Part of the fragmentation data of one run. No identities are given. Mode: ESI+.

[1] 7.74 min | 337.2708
BEGIN PEAKS
337.2714 | 999
308.8976 | 610
227.1462 | 440
265.2545 | 390
304.8593 | 390
319.2928 | 390
158.0214 | 356
219.0967 | 339
233.9372 | 339
117.0565 | 322
242.8050 | 305
333.9003 | 305
272.8768 | 288
83.0861 | 271
END PEAKS

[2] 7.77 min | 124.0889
BEGIN PEAKS
124.0868 | 999
115.9612 | 36
116.9697 | 22
END PEAKS

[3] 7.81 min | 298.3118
BEGIN PEAKS
298.3123 | 999
256.2480 | 136
120.0123 | 99
239.2358 | 80
102.0899 | 74
279.2386 | 74
258.1228 | 71
142.1246 | 55
258.2382 | 55
184.8816 | 49
261.2241 | 49
END PEAKS

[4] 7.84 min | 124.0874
BEGIN PEAKS
124.0867 | 999
82.0633 | 28
END PEAKS

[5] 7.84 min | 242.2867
BEGIN PEAKS
242.2841 | 999
85.1012 | 89
82.9453 | 52
183.0764 | 49
END PEAKS

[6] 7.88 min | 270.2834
BEGIN PEAKS
119.0836 | 999
182.1542 | 999
247.2281 | 895
237.9993 | 861
229.1389 | 551
END PEAKS

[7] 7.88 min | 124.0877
BEGIN PEAKS
124.0867 | 999
108.0619 | 28
107.0627 | 22
83.0619 | 19
END PEAKS

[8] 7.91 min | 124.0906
BEGIN PEAKS
124.0868 | 999
97.0745 | 38
84.0452 | 28
115.9632 | 23
END PEAKS

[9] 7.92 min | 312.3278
BEGIN PEAKS
312.3279 | 999
270.2749 | 124
269.2565 | 55
243.8540 | 48
149.0540 | 44
167.1413 | 44
265.2233 | 41
211.9323 | 39
88.0731 | 35
131.0883 | 33
310.3114 | 30
END PEAKS

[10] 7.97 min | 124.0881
BEGIN PEAKS
124.0869 | 999
83.0568 | 16
115.9630 | 12
END PEAKS

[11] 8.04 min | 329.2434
BEGIN PEAKS
329.2437 | 999
286.2781 | 173
97.0659 | 57
285.2944 | 46
85.1030 | 43
113.1319 | 42
95.0866 | 40
105.0335 | 40
243.1653 | 40
327.2402 | 40
238.8761 | 39
98.1050 | 36
140.0106 | 36
158.1471 | 36
END PEAKS

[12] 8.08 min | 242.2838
BEGIN PEAKS
242.2825 | 999
231.1961 | 101
228.8955 | 73
161.9877 | 60
200.0410 | 60
184.8912 | 57
207.1395 | 57
172.9799 | 54
END PEAKS

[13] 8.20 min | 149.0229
BEGIN PEAKS
149.0220 | 999
148.0871 | 180
149.0846 | 145
148.0510 | 93
149.1050 | 63
END PEAKS

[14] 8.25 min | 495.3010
BEGIN PEAKS
495.3053 | 999
167.0578 | 68
302.8033 | 59
204.8894 | 53
285.8182 | 53
439.8362 | 53
252.8807 | 51
403.9679 | 49
170.0947 | 47
493.5384 | 45
304.7936 | 44
166.8769 | 42
413.2809 | 42
165.1652 | 40
END PEAKS

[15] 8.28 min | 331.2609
BEGIN PEAKS
331.2584 | 999
308.8959 | 128
329.1423 | 119
288.9861 | 91
159.0751 | 88
277.2177 | 88
284.8221 | 88
204.8877 | 75
329.1851 | 72
255.1152 | 69
255.8997 | 69
302.8211 | 69
97.0655 | 66
162.9048 | 66
END PEAKS

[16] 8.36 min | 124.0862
BEGIN PEAKS
124.0872 | 999
122.1077 | 27
115.9651 | 21
84.0521 | 20
83.0626 | 17
93.9548 | 17
116.9671 | 17
96.0839 | 16
END PEAKS

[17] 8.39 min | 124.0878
BEGIN PEAKS
124.0862 | 999
108.0709 | 19
83.0594 | 18
92.9355 | 15
115.9620 | 15
END PEAKS

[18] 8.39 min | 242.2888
BEGIN PEAKS
106.9469 | 999
85.1017 | 966
193.8701 | 838
101.0596 | 805
124.1116 | 677
178.1229 | 677
85.0863 | 645
119.0743 | 612
190.8738 | 516
END PEAKS

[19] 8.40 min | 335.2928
BEGIN PEAKS
335.2957 | 999
109.1009 | 505
135.1140 | 505
81.0730 | 439
151.1451 | 428
133.0978 | 373
193.1925 | 362
110.1058 | 318
137.1308 | 318
165.1614 | 318
271.2412 | 307
184.8853 | 274
194.1202 | 263
218.1185 | 263
END PEAKS

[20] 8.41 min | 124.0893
BEGIN PEAKS
124.0865 | 999
83.0590 | 39
94.8915 | 23
107.0597 | 14
116.9670 | 12
END PEAKS

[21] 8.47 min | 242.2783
BEGIN PEAKS
85.1040 | 999
189.0746 | 949
226.1342 | 599
226.2221 | 500
240.1387 | 475
146.0701 | 400
228.8931 | 400
END PEAKS

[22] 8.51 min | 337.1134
BEGIN PEAKS
335.1491 | 999
335.2199 | 888
163.1502 | 832
243.1826 | 832
268.9783 | 777
169.0376 | 694
121.1016 | 666
309.2223 | 666
335.3394 | 666
178.0905 | 638
197.9890 | 611
215.0967 | 611
253.8707 | 611
267.2618 | 611
END PEAKS

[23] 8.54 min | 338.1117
BEGIN PEAKS
213.1068 | 999
214.8741 | 999
255.2247 | 935
256.2619 | 935
326.9148 | 870
121.1013 | 806
161.0698 | 806
85.0995 | 773
149.1348 | 741
253.2324 | 741
80.9420 | 677
242.8471 | 580
321.3104 | 548
END PEAKS

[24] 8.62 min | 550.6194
BEGIN PEAKS
298.3470 | 999
111.1153 | 532
295.2794 | 532
299.3504 | 532
175.1358 | 510
208.9146 | 456
245.9389 | 434
226.9556 | 423
95.0831 | 380
282.2658 | 304
323.2844 | 304
355.0893 | 304
83.0798 | 293
271.2801 | 282
END PEAKS

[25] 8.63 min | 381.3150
BEGIN PEAKS
381.3192 | 999
177.1259 | 145
159.1219 | 138
364.3000 | 123
81.0680 | 114
123.1143 | 112
109.1010 | 104
149.0318 | 100
269.2165 | 100
323.2671 | 97
191.1801 | 93
162.9108 | 90
363.2969 | 90
136.0885 | 85
END PEAKS

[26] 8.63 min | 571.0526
BEGIN PEAKS
571.0517 | 999
568.5604 | 527
569.4494 | 362
285.2447 | 330
568.6073 | 315
303.2273 | 283
282.2779 | 275
281.3065 | 220
301.2920 | 204
89.0584 | 189
159.1174 | 189
499.3652 | 189
564.3514 | 189
286.8157 | 173
END PEAKS

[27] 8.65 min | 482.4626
BEGIN PEAKS
236.2378 | 999
464.4485 | 978
264.2687 | 741
237.2381 | 270
224.2358 | 158
265.2738 | 156
441.3073 | 141
447.4427 | 123
266.2670 | 119
282.0714 | 112
254.2516 | 108
282.2867 | 97
465.4377 | 97
446.4453 | 95
END PEAKS

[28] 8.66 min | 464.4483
BEGIN PEAKS
464.4497 | 999
236.2357 | 814
264.2700 | 610
224.2398 | 211
237.2381 | 166
254.2437 | 137
225.2427 | 105
446.4412 | 99
184.8983 | 83
217.0126 | 83
362.1671 | 80
211.1989 | 77
284.8126 | 77
350.9536 | 77
END PEAKS

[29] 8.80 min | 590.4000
BEGIN PEAKS
587.5423 | 999
590.3988 | 992
588.5482 | 489
576.5699 | 327
264.2684 | 283
588.3151 | 117
282.2641 | 82
233.1701 | 80
248.1623 | 67
186.1229 | 61
320.8687 | 61
81.0276 | 60
385.7443 | 60
587.4109 | 58
END PEAKS

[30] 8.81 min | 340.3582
BEGIN PEAKS
340.3594 | 999
338.3443 | 96
338.1035 | 60
321.3242 | 44
132.9893 | 40
204.9870 | 36
83.0853 | 33
148.0854 | 33
162.9104 | 33
320.3404 | 31
116.9671 | 29
186.1863 | 29
220.9840 | 29
80.9481 | 27
END PEAKS

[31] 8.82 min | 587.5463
BEGIN PEAKS
587.5523 | 999
284.8127 | 79
184.8888 | 63
80.9440 | 54
157.0988 | 43
245.9373 | 35
359.1213 | 34
247.8342 | 33
255.1193 | 33
416.9078 | 33
482.7053 | 32
582.6948 | 32
352.8001 | 30
585.8848 | 30
END PEAKS

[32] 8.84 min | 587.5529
BEGIN PEAKS
587.5486 | 999
585.4624 | 62
184.8887 | 53
138.0547 | 41
175.1333 | 35
80.9512 | 32
216.9208 | 32
284.8171 | 28
219.0232 | 27
556.3585 | 27
556.5870 | 26
352.9034 | 24
400.9110 | 22
215.1507 | 21
END PEAKS

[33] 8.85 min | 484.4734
BEGIN PEAKS
466.4634 | 999
484.4686 | 929
467.4718 | 491
256.2699 | 238
228.2343 | 164
238.2543 | 121
468.4732 | 89
302.3028 | 85
257.2690 | 80
137.1345 | 72
464.4456 | 62
465.9451 | 62
239.2604 | 61
352.8090 | 57
END PEAKS

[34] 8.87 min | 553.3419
BEGIN PEAKS
550.6273 | 999
551.6364 | 570
298.3505 | 127
497.2734 | 124
498.2742 | 84
384.7435 | 78
550.5638 | 78
553.3446 | 69
551.5208 | 67
515.8342 | 49
550.4628 | 40
80.9486 | 39
343.8525 | 39
506.5105 | 39
END PEAKS

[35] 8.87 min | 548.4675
BEGIN PEAKS
298.3504 | 999
548.4718 | 901
342.7783 | 426
299.3584 | 265
310.3083 | 265
184.8671 | 238
282.2821 | 238
510.3241 | 210
80.9453 | 203
320.8607 | 203
200.1869 | 196
298.2994 | 196
427.4501 | 196
545.4054 | 196
END PEAKS

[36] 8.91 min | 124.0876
BEGIN PEAKS
124.0864 | 999
115.9643 | 10
116.9697 | 8
END PEAKS

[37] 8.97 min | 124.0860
BEGIN PEAKS
124.0867 | 999
83.0599 | 23
115.9610 | 13
84.0471 | 9
END PEAKS

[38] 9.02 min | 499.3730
BEGIN PEAKS
499.3733 | 999
284.8120 | 245
299.1979 | 195
217.1193 | 144
304.8340 | 96
327.2196 | 92
247.1528 | 89
327.2577 | 89
378.0668 | 87
162.9089 | 82
475.3758 | 78
158.9640 | 76
494.0206 | 69
226.9563 | 66
END PEAKS

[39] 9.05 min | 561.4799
BEGIN PEAKS
561.4846 | 999
310.3104 | 553
282.2775 | 407
559.5198 | 322
226.9549 | 243
559.3860 | 206
281.2836 | 141
299.3076 | 129
327.3390 | 126
542.5037 | 126
280.2700 | 109
264.2693 | 92
90.9745 | 79
389.3861 | 69
END PEAKS

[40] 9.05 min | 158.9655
BEGIN PEAKS
90.9771 | 999
117.9597 | 81
158.9624 | 63
END PEAKS

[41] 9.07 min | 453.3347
BEGIN PEAKS
453.3335 | 999
187.0373 | 642
188.0397 | 117
205.0510 | 75
90.9773 | 33
219.2033 | 21
184.8909 | 21
270.3079 | 21
END PEAKS

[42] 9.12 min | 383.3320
BEGIN PEAKS
383.3284 | 999
83.0508 | 105
216.9208 | 97
215.1428 | 93
121.0646 | 83
107.0519 | 64
189.1250 | 64
109.0649 | 60
140.0729 | 59
159.1147 | 59
145.0872 | 57
177.1257 | 55
95.0500 | 53
128.9528 | 53
END PEAKS

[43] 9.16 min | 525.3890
BEGIN PEAKS
525.3889 | 999
325.2112 | 492
245.1459 | 203
522.6012 | 175
523.5978 | 168
190.9026 | 135
326.2108 | 83
191.9028 | 79
246.1552 | 71
273.2816 | 42
352.8079 | 34
217.0895 | 33
209.9163 | 31
80.9503 | 30
END PEAKS

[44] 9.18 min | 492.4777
BEGIN PEAKS
264.2690 | 999
492.4828 | 746
236.2393 | 619
265.2726 | 186
474.4803 | 157
158.9642 | 122
252.2669 | 83
425.0255 | 63
253.2722 | 59
254.2515 | 59
475.4791 | 59
264.2203 | 58
462.4680 | 58
224.2558 | 54
END PEAKS

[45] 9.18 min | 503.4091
BEGIN PEAKS
184.8882 | 999
252.8803 | 972
243.9401 | 864
388.8609 | 864
439.1440 | 837
232.8909 | 783
320.8592 | 783
501.3645 | 783
415.2455 | 756
438.9562 | 756
161.1344 | 729
252.2461 | 675
323.0891 | 594
437.2280 | 594
END PEAKS

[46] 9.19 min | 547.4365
BEGIN PEAKS
547.4327 | 999
299.3548 | 269
173.1307 | 235
545.4069 | 211
83.0578 | 192
298.3423 | 192
197.1429 | 187
347.2603 | 178
250.1797 | 168
458.3649 | 154
349.2318 | 144
300.9573 | 139
83.0852 | 120
220.1308 | 120
END PEAKS

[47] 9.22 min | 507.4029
BEGIN PEAKS
264.2678 | 999
236.2380 | 786
492.4787 | 774
254.2499 | 270
282.2776 | 224
507.4053 | 164
252.2711 | 153
474.4788 | 134
224.2419 | 98
493.4763 | 94
265.2794 | 93
228.2319 | 67
184.8906 | 58
308.3239 | 49
END PEAKS

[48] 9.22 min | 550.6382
BEGIN PEAKS
550.6307 | 999
298.3409 | 54
535.5610 | 46
216.9240 | 41
90.9738 | 38
268.3047 | 38
283.8784 | 37
267.9166 | 32
233.1424 | 31
299.3491 | 30
462.0199 | 29
291.1420 | 29
548.6191 | 29
286.9135 | 27
END PEAKS

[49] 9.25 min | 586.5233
BEGIN PEAKS
264.2710 | 999
568.5057 | 462
584.4405 | 251
284.8203 | 230
569.5074 | 191
583.4257 | 187
252.2639 | 173
283.2820 | 166
90.9773 | 152
411.2368 | 134
558.0286 | 127
179.0813 | 117
80.9484 | 109
97.0978 | 106
END PEAKS

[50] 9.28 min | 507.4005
BEGIN PEAKS
236.2413 | 999
505.3339 | 814
492.4881 | 728
239.9245 | 543
175.0386 | 485
271.0923 | 428
97.1033 | 357
184.9098 | 357
441.0815 | 357
341.2030 | 343
252.2239 | 328
505.2876 | 328
163.1461 | 314
190.9689 | 314
END PEAKS

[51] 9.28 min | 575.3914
BEGIN PEAKS
507.4034 | 999
573.4456 | 296
508.4084 | 172
573.3474 | 71
509.4077 | 69
90.9763 | 64
573.3925 | 50
202.9615 | 39
507.2691 | 37
226.9503 | 36
298.1455 | 32
297.2409 | 31
END PEAKS

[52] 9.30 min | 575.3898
BEGIN PEAKS
507.4026 | 999
573.4539 | 597
90.9762 | 325
508.4063 | 214
317.2045 | 146
509.4084 | 130
507.2846 | 70
179.1362 | 65
97.1059 | 63
266.2863 | 63
148.0053 | 60
218.9005 | 60
200.9574 | 58
298.3388 | 58
END PEAKS

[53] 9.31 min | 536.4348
BEGIN PEAKS
311.2935 | 999
247.2419 | 419
444.3812 | 282
536.4365 | 265
265.2499 | 236
282.2860 | 211
262.2559 | 155
137.1336 | 151
121.0986 | 116
283.2772 | 108
173.1294 | 106
227.1805 | 102
533.4011 | 102
263.2646 | 93
END PEAKS

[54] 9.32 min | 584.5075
BEGIN PEAKS
584.5046 | 999
582.3699 | 391
284.8040 | 138
109.1044 | 127
141.1274 | 119
311.3071 | 119
245.9334 | 108
582.3232 | 97
285.2727 | 93
190.8870 | 89
559.3703 | 89
82.0637 | 86
581.3723 | 86
193.0886 | 82
END PEAKS

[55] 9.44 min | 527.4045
BEGIN PEAKS
527.4033 | 999
327.2270 | 405
245.1499 | 274
328.2304 | 168
299.1980 | 143
190.9039 | 109
525.3182 | 65
226.9543 | 62
268.2677 | 59
264.2686 | 58
525.1033 | 56
277.0190 | 46
481.5507 | 46
199.1941 | 45
END PEAKS

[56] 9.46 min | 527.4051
BEGIN PEAKS
527.4039 | 999
327.2280 | 301
245.1497 | 266
250.2560 | 77
329.2362 | 70
328.2309 | 61
506.4926 | 57
226.9494 | 51
299.1951 | 50
507.4978 | 49
525.2978 | 39
246.1554 | 38
90.9773 | 32
524.8274 | 30
END PEAKS

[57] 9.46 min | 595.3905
BEGIN PEAKS
527.4048 | 999
245.1478 | 518
327.2280 | 471
528.4129 | 357
595.3969 | 311
328.2303 | 177
265.2468 | 121
311.2944 | 118
266.2512 | 98
529.4103 | 82
593.4469 | 81
246.1537 | 62
299.1906 | 62
528.3660 | 56
END PEAKS

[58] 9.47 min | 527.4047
BEGIN PEAKS
527.4044 | 999
327.2273 | 511
245.1483 | 301
328.2278 | 94
299.1947 | 55
273.1841 | 31
524.8307 | 27
250.2503 | 26
186.2088 | 23
506.4973 | 23
329.2313 | 22
507.4901 | 20
246.1510 | 20
END PEAKS

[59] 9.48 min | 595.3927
BEGIN PEAKS
527.4045 | 999
327.2262 | 308
528.4102 | 262
595.3898 | 203
312.3011 | 189
245.1497 | 181
328.2324 | 116
311.2937 | 99
313.3007 | 72
266.2607 | 53
265.2503 | 51
273.1825 | 43
297.1327 | 43
246.1572 | 42
END PEAKS

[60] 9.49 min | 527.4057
BEGIN PEAKS
527.4053 | 999
327.2265 | 390
245.1468 | 319
328.2271 | 145
246.1495 | 61
329.2373 | 55
264.2664 | 53
299.1991 | 43
300.2039 | 32
273.1831 | 32
422.1741 | 32
327.1864 | 30
250.2495 | 28
325.6638 | 28
END PEAKS

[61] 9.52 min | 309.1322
BEGIN PEAKS
309.1286 | 999
192.0786 | 90
293.1371 | 90
218.0967 | 79
263.9508 | 71
139.0809 | 68
226.9517 | 68
168.9676 | 63
274.0749 | 63
242.9762 | 60
170.9657 | 57
242.9272 | 52
251.1296 | 46
265.0602 | 46
END PEAKS

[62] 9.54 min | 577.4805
BEGIN PEAKS
577.4810 | 999
575.4089 | 411
349.2697 | 200
261.1705 | 84
575.4608 | 84
270.9597 | 79
375.0324 | 79
300.1984 | 76
377.2514 | 74
514.9023 | 74
299.1961 | 69
148.9480 | 66
233.0236 | 66
184.8888 | 63
END PEAKS

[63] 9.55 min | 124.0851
BEGIN PEAKS
124.0864 | 999
83.0613 | 31
116.9695 | 14
107.0560 | 11
END PEAKS

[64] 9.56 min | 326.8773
BEGIN PEAKS
90.9759 | 999
158.9626 | 653
190.9018 | 160
256.9202 | 103
325.1879 | 95
325.1711 | 88
159.9695 | 81
208.2018 | 74
258.8819 | 70
279.9076 | 65
271.3350 | 61
184.8888 | 59
192.8769 | 59
99.8593 | 56
END PEAKS

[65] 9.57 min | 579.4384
BEGIN PEAKS
579.4344 | 999
577.4852 | 386
325.2095 | 309
262.2539 | 140
349.2620 | 140
576.3752 | 130
226.9573 | 110
299.1953 | 105
175.9458 | 95
476.3023 | 82
337.1033 | 79
184.8913 | 77
497.0127 | 77
517.4240 | 77
END PEAKS

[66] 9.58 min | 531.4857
BEGIN PEAKS
531.4843 | 999
226.9511 | 274
90.9760 | 88
158.9629 | 70
362.9218 | 36
165.1706 | 32
226.9132 | 30
399.2647 | 28
487.7888 | 28
295.8954 | 26
352.7971 | 25
306.8188 | 24
396.9844 | 24
157.0770 | 23
END PEAKS

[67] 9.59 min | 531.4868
BEGIN PEAKS
531.4865 | 999
226.9518 | 290
158.9649 | 92
226.9157 | 46
90.9749 | 42
190.8975 | 28
529.3557 | 26
227.9561 | 25
418.8591 | 22
395.0275 | 19
528.4915 | 17
149.9432 | 16
228.9583 | 16
293.1416 | 16
END PEAKS

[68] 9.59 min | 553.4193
BEGIN PEAKS
550.6285 | 999
551.6346 | 502
553.4219 | 319
325.2144 | 157
298.3484 | 103
273.1794 | 77
216.9277 | 46
80.9464 | 35
326.2073 | 31
END PEAKS

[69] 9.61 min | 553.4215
BEGIN PEAKS
550.6292 | 999
551.6346 | 709
553.4204 | 688
325.2097 | 310
273.1829 | 169
298.3493 | 120
274.1862 | 101
216.9186 | 97
90.9773 | 59
550.5561 | 55
296.3322 | 37
326.2154 | 37
END PEAKS

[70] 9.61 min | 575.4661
BEGIN PEAKS
575.4625 | 999
347.2509 | 228
368.9865 | 86
573.4445 | 80
226.9504 | 77
459.9745 | 71
573.3575 | 69
573.2158 | 67
392.0697 | 66
309.9095 | 64
349.2673 | 62
573.0244 | 57
202.9504 | 51
133.1059 | 49
END PEAKS

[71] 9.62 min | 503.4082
BEGIN PEAKS
503.4093 | 999
501.3422 | 160
331.2619 | 129
135.0353 | 91
83.0116 | 81
252.8855 | 81
177.0117 | 79
90.9730 | 76
338.1305 | 74
457.2449 | 68
80.9483 | 66
249.0137 | 66
432.9926 | 66
388.8691 | 63
END PEAKS

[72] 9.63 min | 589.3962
BEGIN PEAKS
587.5460 | 999
587.4981 | 880
553.4185 | 414
554.4185 | 303
80.9449 | 275
325.2149 | 184
587.4149 | 154
273.1825 | 116
589.3934 | 111
226.9470 | 108
531.4308 | 108
284.9104 | 93
320.8698 | 93
587.2782 | 83
END PEAKS

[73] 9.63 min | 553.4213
BEGIN PEAKS
550.6315 | 999
553.4238 | 660
551.6286 | 549
325.2119 | 215
273.1798 | 104
216.9272 | 57
326.2167 | 51
551.5717 | 41
284.8159 | 39
299.3508 | 35
END PEAKS

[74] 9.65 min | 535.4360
BEGIN PEAKS
535.4404 | 999
533.3738 | 212
352.8085 | 161
532.4814 | 156
449.0296 | 144
533.4440 | 141
264.2753 | 93
328.9086 | 93
532.4120 | 88
284.8138 | 85
331.8494 | 76
280.2616 | 74
316.7889 | 74
263.2363 | 71
END PEAKS

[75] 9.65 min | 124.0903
BEGIN PEAKS
124.0870 | 999
83.0597 | 45
END PEAKS

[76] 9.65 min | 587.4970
BEGIN PEAKS
587.5042 | 999
331.2708 | 146
584.4719 | 144
226.9525 | 123
352.7981 | 93
584.3877 | 74
311.3104 | 72
160.9568 | 63
190.9713 | 63
553.3681 | 63
553.8398 | 63
147.1161 | 61
454.0653 | 61
284.9104 | 59
END PEAKS

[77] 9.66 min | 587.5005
BEGIN PEAKS
587.5046 | 999
584.4686 | 226
585.4781 | 138
572.5367 | 79
80.9473 | 69
352.8979 | 63
330.8448 | 60
420.8905 | 60
275.2062 | 57
450.9963 | 57
395.8297 | 53
145.1066 | 46
585.3585 | 46
184.8879 | 44
END PEAKS

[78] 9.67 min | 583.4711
BEGIN PEAKS
583.4631 | 999
226.9592 | 155
580.5135 | 127
133.0878 | 94
264.9299 | 94
261.1817 | 91
580.9614 | 91
581.5416 | 86
346.9624 | 83
161.1316 | 80
553.3513 | 80
254.9909 | 77
413.2351 | 77
518.9772 | 77
END PEAKS

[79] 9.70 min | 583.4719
BEGIN PEAKS
583.4745 | 999
580.6346 | 130
135.0809 | 113
158.9650 | 104
331.2692 | 104
309.2805 | 99
226.8970 | 96
215.1635 | 90
580.4474 | 90
581.3660 | 87
312.8880 | 82
111.1131 | 79
226.9545 | 79
284.8169 | 79
END PEAKS

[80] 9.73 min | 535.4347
BEGIN PEAKS
264.2694 | 999
520.5105 | 485
535.4324 | 236
282.2780 | 169
265.2724 | 131
521.5106 | 104
252.2695 | 82
236.2409 | 33
END PEAKS

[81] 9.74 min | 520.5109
BEGIN PEAKS
264.2697 | 999
520.5123 | 561
282.2796 | 234
265.2710 | 112
252.2702 | 104
502.4937 | 73
503.4965 | 52
264.2214 | 48
254.2461 | 47
236.2363 | 44
517.3582 | 41
253.2760 | 36
265.2266 | 36
END PEAKS

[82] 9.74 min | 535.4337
BEGIN PEAKS
264.2699 | 999
520.5098 | 510
282.2809 | 128
535.4323 | 108
265.2737 | 88
521.5134 | 83
252.2701 | 63
502.4989 | 49
236.2389 | 39
END PEAKS

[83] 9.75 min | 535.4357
BEGIN PEAKS
264.2688 | 999
520.5092 | 453
282.2790 | 165
265.2712 | 134
252.2674 | 91
535.4336 | 81
521.5104 | 66
502.4933 | 58
236.2381 | 51
END PEAKS

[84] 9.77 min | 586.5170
BEGIN PEAKS
586.5208 | 999
331.2626 | 326
583.3587 | 201
317.2097 | 196
583.9980 | 181
83.0871 | 176
325.0392 | 176
121.0826 | 166
531.3245 | 166
361.1237 | 161
520.9781 | 156
216.9260 | 151
212.2434 | 141
512.3582 | 141
END PEAKS

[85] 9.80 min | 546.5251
BEGIN PEAKS
264.2687 | 999
226.9510 | 899
546.5304 | 821
282.2813 | 733
298.3474 | 589
309.2387 | 377
170.0304 | 322
264.2347 | 322
253.2645 | 311
505.0220 | 311
261.0983 | 300
299.3478 | 289
524.8175 | 289
295.9053 | 278
END PEAKS

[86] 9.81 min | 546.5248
BEGIN PEAKS
264.2714 | 999
298.3446 | 833
306.8905 | 684
478.9909 | 611
413.2543 | 555
216.9352 | 537
133.1068 | 500
132.9869 | 481
347.2563 | 481
298.9737 | 426
265.0296 | 407
415.1243 | 407
479.1838 | 389
529.5229 | 389
END PEAKS

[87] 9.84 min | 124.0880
BEGIN PEAKS
124.0867 | 999
83.0582 | 16
END PEAKS

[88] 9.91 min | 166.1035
BEGIN PEAKS
124.0901 | 999
125.0864 | 333
120.0808 | 266
149.0826 | 138
107.0546 | 128
148.0873 | 128
126.1053 | 123
136.0639 | 113
126.0917 | 102
147.0873 | 102
125.1086 | 97
132.0690 | 92
END PEAKS

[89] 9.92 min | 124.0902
BEGIN PEAKS
124.0873 | 999
107.0604 | 13
84.0551 | 6
83.0569 | 5
END PEAKS

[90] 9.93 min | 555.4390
BEGIN PEAKS
555.4347 | 999
273.1789 | 337
552.6394 | 195
553.3428 | 183
551.6243 | 127
553.8649 | 123
553.3849 | 121
327.2102 | 103
158.9641 | 101
486.9731 | 92
216.9219 | 76
305.9012 | 62
353.1510 | 58
553.4279 | 58
END PEAKS

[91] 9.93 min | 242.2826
BEGIN PEAKS
242.2844 | 999
85.0999 | 79
90.9771 | 57
175.9521 | 52
203.0910 | 45
107.9672 | 42
211.2217 | 37
172.9750 | 33
END PEAKS

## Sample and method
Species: Homo sapiens
Mass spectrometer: impact
Sample: method: C18 reverse phase, ESI positive, Maxis Impact HD; extract: ethanol-water (9:1); time: day 0; material: feces; clinical group: healthy
Title: Malawi Legume Study
